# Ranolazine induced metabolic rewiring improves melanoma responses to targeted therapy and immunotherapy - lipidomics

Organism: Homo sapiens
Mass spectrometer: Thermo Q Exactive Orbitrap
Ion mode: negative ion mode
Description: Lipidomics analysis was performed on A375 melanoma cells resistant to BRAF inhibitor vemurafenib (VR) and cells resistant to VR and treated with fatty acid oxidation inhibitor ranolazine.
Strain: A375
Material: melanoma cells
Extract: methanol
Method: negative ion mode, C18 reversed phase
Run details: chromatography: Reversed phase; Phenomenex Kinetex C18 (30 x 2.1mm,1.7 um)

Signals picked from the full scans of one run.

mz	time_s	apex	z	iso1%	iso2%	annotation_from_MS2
761.9547	187	5.2e5	2	84	-
687.5430	187	3.9e5	1	39	-
877.5805	187	2.8e5	-	-	-
812.9708	187	2.3e5	2	80	-
1261.8157	188	1.2e6	1	76	-
1235.8001	188	7.4e5	1	74	28
736.4903	188	4.4e5	1	42	-
767.5198	188	3.0e5	1	57	-
731.9445	188	2.3e5	-	-	-
487.4007	188	2.2e5	-	-	-
712.4932	188	2.1e5	1	52	-
790.5605	189	2.6e7	1	46	-
339.3268	189	1.0e6	1	26	-
787.5975	189	9.5e5	1	42	-
365.3425	189	8.0e5	1	24	-
915.5961	189	6.3e5	1	45	-
766.5165	189	3.0e5	-	-	-
872.5653	189	2.8e5	-	-	-
903.5955	189	2.3e5	-	-	-
675.4976	189	1.9e5	-	-	-
865.5753	190	2.0e6	-	-	-
793.5354	190	5.0e5	-	-	-
453.3952	190	2.0e5	1	29	-
1452.8951	190	1.7e5	1	75	-
840.5766	191	3.5e6	1	52	-
890.5900	191	2.3e6	1	74	-
761.5532	191	2.0e6	-	-	-
778.5612	191	1.4e6	1	46	14
758.5794	191	1.2e6	1	43	10
734.5347	191	5.4e5	-	-	-
134.8935	191	5.1e5	-	-	-
828.5762	191	4.0e5	1	54	-
579.5361	191	3.0e5	1	43	-
775.5980	191	2.8e5	-	-	-
381.3740	191	2.6e5	1	27	-
1249.8156	191	2.6e5	1	72	-
826.5604	191	2.2e5	1	48	-
136.8904	191	1.8e5	-	-	-
816.5767	191	1.8e7	1	49	-	PC 34:2, C42H80NO8P [M+CH3COO]-
762.5080	191	2.7e6	1	50	-	PE 38:6, C43H74NO8P [M-H]-
688.4929	191	2.3e6	1	43	-
533.4065	191	1.7e6	1	39	8
501.4164	191	1.1e6	1	31	-
549.5255	191	7.3e5	1	38	-
917.6121	191	4.7e5	1	45	-
819.5510	191	4.6e5	1	55	-
698.5575	191	2.8e5	-	-	-
255.1967	191	2.6e5	-	-	-
898.5809	191	2.4e5	-	-	-
852.5748	191	2.2e5	1	59	-
842.5918	192	6.5e6	1	49	-
804.5767	192	5.9e6	1	50	-
714.5085	192	5.2e6	1	44	-	PE 34:2, C39H74NO8P [M-H]-
866.5922	192	3.6e6	1	55	-	C46H86NNaO10P-
720.4981	192	3.2e6	1	48	-
738.5087	192	3.2e6	1	44	-	PE 36:4, C41H74NO8P [M-H]-
1466.9102	192	1.5e6	1	75	36
762.9622	192	6.8e5	2	80	-
750.5648	192	6.3e5	1	44	-
571.4698	192	3.6e5	-	-	-
568.4945	192	3.1e5	1	35	-
353.3425	192	3.0e5	1	31	-
732.9519	192	2.9e5	2	51	-
878.5879	192	2.4e5	1	50	-
813.9778	192	2.2e5	2	88	-
339.2905	192	2.1e5	-	-	-
593.3731	192	1.9e5	1	51	-
784.5958	192	1.7e5	-	-	-
1263.8307	193	2.1e6	1	66	28
774.5665	193	5.9e5	-	-	-
708.4976	193	1.8e5	-	-	-
792.5760	194	9.7e6	1	44	13
764.5210	194	7.2e6	1	45	-
830.5922	194	4.0e6	1	52	-	PC 35:2, C43H82NO8P [M+CH3COO]-
740.5241	194	3.9e6	1	47	-
789.6130	194	2.2e6	1	45	-
702.5085	194	9.1e5	1	44	-
850.5975	194	6.1e5	1	62	-
594.5105	194	5.2e5	-	-	-
824.5813	194	4.0e5	1	54	-
854.5913	194	2.4e5	1	65	-
800.5817	194	2.2e5	1	74	-
818.5920	195	5.8e7	1	49	14
746.5136	195	1.2e7	1	49	-
728.5243	195	1.8e6	1	42	-	PE 35:2, C40H76NO8P [M-H]-
672.4979	195	1.2e6	1	37	-
821.5660	195	8.5e5	1	46	-
752.5233	195	7.2e5	1	44	-
826.5974	195	7.2e5	-	-	-
900.5956	195	5.1e5	1	46	-
794.5460	195	4.9e5	1	73	56
734.5112	195	3.7e5	1	61	-
776.5217	195	3.4e5	-	-	-
409.4051	195	2.4e5	1	35	-
722.5135	196	1.7e7	1	49	12
772.5292	196	2.1e6	1	55	-
698.5136	196	1.6e6	1	40	-	C39H74NO7P [M-H]-
892.6063	196	1.4e6	1	58	-
852.6123	196	5.3e5	1	53	-
1482.0924	196	4.2e5	1	83	52
778.5328	196	3.7e5	-	-	-
690.5051	196	3.6e5	1	41	-
621.5830	196	2.6e5	1	39	-
1142.7494	196	2.1e5	-	-	-
844.6075	197	2.9e7	1	52	-	PC 36:2, C44H84NO8P [M+CH3COO]-
716.5240	197	1.9e7	1	44	11
748.5286	197	1.5e7	1	47	-
868.6074	197	2.6e6	1	55	-
806.5880	197	1.1e6	1	50	-
367.3581	197	1.0e6	1	30	-
786.6109	197	7.9e5	1	37	-
1476.1011	197	5.6e5	1	77	-
847.5818	197	4.2e5	1	75	-
423.4210	197	2.6e5	-	-	-
926.6111	197	2.4e5	-	-	-
742.5398	198	3.2e7	1	47	-
790.5361	198	1.0e7	1	53	-	PE 40:6, C45H78NO8P [M-H]-
776.5809	198	1.5e6	1	54	-	C42H83NO9P-
894.6224	198	1.2e6	1	56	-
760.5299	198	8.2e5	1	53	-
591.5725	198	5.3e5	1	44	15
686.5135	198	4.6e5	1	54	-
754.5379	198	3.3e5	1	40	-
856.6067	198	3.0e5	1	62	-
920.6355	198	2.6e5	1	56	-
842.4653	198	1.8e5	-	-	-
1474.0830	198	1.7e5	1	68	-
766.5395	198	2.3e7	1	49	16
596.5262	198	6.2e6	1	40	-
792.5505	198	5.9e6	1	46	-
832.6077	198	3.5e6	1	59	15
599.5008	198	3.1e6	1	36	-
870.6224	198	1.6e6	1	57	-
778.5961	198	1.5e6	1	47	-	C40H82NO7P [M+CH3COO]-
802.5977	198	1.4e6	1	50	-	C44H85NO9P-
736.5292	198	1.4e6	1	52	-
536.5046	198	1.1e6	1	35	-
572.4818	198	7.9e5	1	35	-
582.5102	198	4.7e5	1	39	-
620.5375	198	3.1e5	1	58	-
712.5289	198	2.6e5	-	-	-
824.5425	198	1.9e5	-	-	-
804.6130	200	3.7e6	1	53	-
730.5400	200	3.5e6	1	44	11
858.6232	200	9.6e5	1	54	-	C47H89NO10P-
762.5439	200	8.0e5	1	37	-
622.5419	200	6.7e5	1	42	-
674.5131	200	5.4e5	1	43	-
828.6126	200	4.5e5	1	53	-
876.6131	200	2.4e5	-	-	-
700.5291	201	9.5e6	1	45	11
774.5445	201	7.0e6	1	51	-
821.6082	201	2.1e6	1	26	-
756.5553	201	8.2e5	1	50	-
843.6606	201	7.5e5	1	29	-
854.6279	201	3.9e5	1	48	-
896.6366	201	3.6e5	1	37	-
780.5545	201	3.6e5	-	-	-
878.6284	201	3.0e5	1	67	-
823.5768	201	2.1e5	-	-	-
846.6224	202	1.6e7	1	50	14
750.5443	202	1.2e7	1	48	14	C43H78NO7P [M-H]-
595.5424	202	7.3e6	1	38	-
776.5581	202	5.5e6	1	43	-	C45H80NO7P [M-H]-
872.6391	202	2.5e6	1	63	-	PC 38:2, C46H88NO8P [M+CH3COO]-
726.5451	202	2.1e6	1	45	-	C41H77NO7P-
598.5168	202	1.5e6	1	32	-
869.6770	202	9.4e5	1	48	-
1192.7950	202	4.1e5	1	54	-
535.5202	202	3.9e5	-	-	-
610.5417	202	3.5e5	-	-	-
1491.1218	202	3.0e5	-	-	-
571.4979	202	2.6e5	-	-	-
581.5277	202	2.5e5	-	-	-
738.5418	202	2.3e5	1	53	-
663.6309	202	2.2e5	1	42	-
1494.0899	202	2.0e5	1	70	90
880.6451	202	1.8e5	-	-	-
1166.7794	202	1.7e5	-	-	-
744.5553	203	3.5e7	1	46	12
770.5707	203	2.0e6	1	48	-	PE 38:2, C43H82NO8P [M-H]-
794.5729	203	1.5e6	1	46	25	C45H81NO8P-
714.5450	203	7.6e5	-	-	-
840.6571	203	3.4e5	1	52	-
395.3894	203	3.0e5	-	-	-
764.5565	203	2.8e5	-	-	-
1488.1051	203	2.7e5	1	75	-
826.5587	203	2.6e5	-	-	-
782.5703	203	2.4e5	1	55	-
451.4524	203	2.4e5	-	-	-
775.5945	203	2.3e5	-	-	-
624.5577	204	2.0e6	-	-	-
830.6293	204	8.5e5	1	44	-
806.6261	204	5.6e5	1	40	-
857.6790	204	5.4e5	1	64	-
1030.7424	204	4.6e5	1	71	-
633.6197	204	4.3e5	1	53	-
860.6373	204	4.1e5	1	45	-
625.5046	204	3.8e5	1	52	-
1004.7265	204	2.4e5	-	-	-
